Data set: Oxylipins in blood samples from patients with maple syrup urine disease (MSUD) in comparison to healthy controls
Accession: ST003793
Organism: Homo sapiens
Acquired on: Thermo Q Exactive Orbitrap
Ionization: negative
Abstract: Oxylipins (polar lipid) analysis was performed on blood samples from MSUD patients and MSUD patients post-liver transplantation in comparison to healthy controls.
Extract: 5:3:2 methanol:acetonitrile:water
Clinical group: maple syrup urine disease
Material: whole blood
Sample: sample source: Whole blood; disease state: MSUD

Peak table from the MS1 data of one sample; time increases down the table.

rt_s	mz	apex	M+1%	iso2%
20	266.115	5.5e4	-	-
20	236.878	5.3e4	-	-
20	154.927	5.2e4	-	-
20	223.083	1.0e5	-	-
20	164.065	1.0e5	-	-
20	104.024	8.6e4	-	-
20	132.019	8.1e4	-	-
20	213.078	7.8e4	-	-
20	123.066	7.6e4	-	-
20	109.003	7.5e4	-	-
20	277.131	7.1e4	-	-
20	240.089	6.5e4	-	-
20	257.115	6.0e4	-	-
20	153.077	5.6e4	-	-
21	171.067	4.4e5	-	-
21	178.061	3.7e5	-	-
21	205.073	2.7e5	-	-
21	186.078	2.2e5	-	-
21	137.046	2.0e5	-	-
21	149.035	1.8e5	-	-
21	228.089	1.5e5	-	-
21	203.057	1.3e5	-	-
21	165.041	1.2e5	-	-
21	246.100	1.0e5	-	-
21	235.083	1.0e5	-	-
21	234.099	9.8e4	-	-
21	212.094	7.6e4	-	-
21	195.052	6.7e4	-	-
21	254.917	5.6e4	-	-
21	206.057	5.5e4	-	-
21	154.990	5.4e4	-	-
21	261.099	5.2e4	-	-
21	194.056	1.6e5	-	-
21	168.040	1.5e5	-	-
21	167.056	1.4e5	-	-
21	180.041	1.0e5	-	-
21	147.030	9.5e4	-	-
21	184.062	8.2e4	-	-
21	149.082	7.5e4	-	-
21	210.078	7.5e4	-	-
21	258.100	7.3e4	-	-
21	131.043	6.5e4	-	-
21	259.095	5.8e4	-	-
21	133.051	4.8e5	-	-
21	189.077	4.7e5	-	-
21	157.051	4.5e5	-	-
21	119.024	4.1e5	-	-
21	119.034	3.8e5	-	-
21	150.030	3.2e5	-	-
21	138.030	3.2e5	-	-
21	179.057	3.2e5	-	-
21	144.056	3.0e5	-	-
21	201.078	2.1e5	-	-
21	176.046	2.0e5	-	-
21	207.088	1.9e5	-	-
21	172.062	1.7e5	-	-
21	190.061	1.6e5	-	-
21	153.029	1.5e5	-	-
21	214.073	1.5e5	-	-
21	170.056	1.4e5	-	-
21	220.084	1.4e5	-	-
21	232.084	1.3e5	-	-
21	133.059	1.1e5	-	-
21	221.068	1.1e5	-	-
21	172.051	1.1e5	-	-
21	242.105	9.8e4	-	-
21	199.062	9.4e4	-	-
21	183.067	8.7e4	-	-
21	159.040	7.7e4	-	-
21	272.116	7.6e4	-	-
21	139.014	7.5e4	-	-
21	262.095	7.2e4	-	-
21	230.068	7.2e4	-	-
21	276.110	7.2e4	-	-
21	143.035	7.0e4	-	-
21	217.083	6.8e4	-	-
21	188.093	6.7e4	-	-
21	279.110	6.6e4	-	-
21	255.100	6.6e4	-	-
21	112.003	6.5e4	-	-
21	186.067	6.4e4	-	-
21	212.067	6.2e4	-	-
21	150.055	6.2e4	-	-
21	233.068	6.1e4	-	-
21	108.027	6.0e4	-	-
21	236.079	5.4e4	-	-
22	149.046	4.3e5	-	-
22	177.077	4.2e5	-	-
22	160.051	4.1e5	-	-
22	141.029	3.1e5	-	-
22	161.046	3.0e5	-	-
22	202.073	3.0e5	-	-
22	193.072	2.9e5	-	-
22	191.057	2.8e5	-	-
22	146.035	2.8e5	-	-
22	216.089	2.2e5	-	-
22	173.046	2.1e5	-	-
22	190.073	1.8e5	-	-
22	198.078	1.5e5	-	-
22	204.088	1.5e5	-	-
